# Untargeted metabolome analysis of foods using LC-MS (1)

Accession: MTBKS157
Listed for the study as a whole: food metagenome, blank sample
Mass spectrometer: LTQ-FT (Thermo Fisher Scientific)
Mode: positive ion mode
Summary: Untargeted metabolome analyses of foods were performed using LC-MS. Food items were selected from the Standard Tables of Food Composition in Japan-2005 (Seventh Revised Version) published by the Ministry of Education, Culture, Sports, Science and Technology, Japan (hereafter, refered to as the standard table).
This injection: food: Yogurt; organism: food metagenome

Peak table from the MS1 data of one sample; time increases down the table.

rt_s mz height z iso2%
2924 1446.279 2.0e5 1 40
2924 1053.296 1.9e5 - -
2924 1158.423 1.0e5 - -
2924 1473.349 9.8e4 - -
2924 967.835 9.3e4 - -
2924 1448.153 8.9e4 - -
2924 965.772 7.4e4 - -
2924 1206.646 6.2e4 - -
2924 965.633 6.1e4 - -
2926 1073.260 3.3e5 - -
2926 1206.919 2.2e5 2 -
2926 1157.016 1.9e5 - -
2926 1207.667 1.5e5 - -
2926 1447.526 1.5e5 - -
2926 1158.311 1.1e5 - -
2926 1446.531 9.7e4 - -
2926 1206.668 7.8e4 - -
2926 1157.422 6.6e4 - -
2928 1156.624 2.5e5 - -
2928 964.103 2.0e5 - -
2928 966.036 1.5e5 - -
2928 1379.904 1.4e5 - -
2928 1379.186 1.2e5 - -
2928 890.017 9.4e4 - -
2928 966.335 8.7e4 - -
2928 1336.290 8.7e4 - -
2928 1287.247 8.6e4 - -
2928 1473.550 8.3e4 - -
2928 1053.747 8.1e4 - -
2928 1063.365 8.0e4 - -
2928 1158.820 7.0e4 - -
2928 1284.879 6.1e4 - -
2928 1336.691 6.1e4 - -
2929 1051.568 3.0e5 - -
2929 1446.154 2.9e5 - -
2929 1445.404 2.4e5 2 -
2929 1293.471 2.1e5 - -
2929 1193.137 1.9e5 2 -
2929 1293.672 1.9e5 - -
2929 666.725 1.6e5 - -
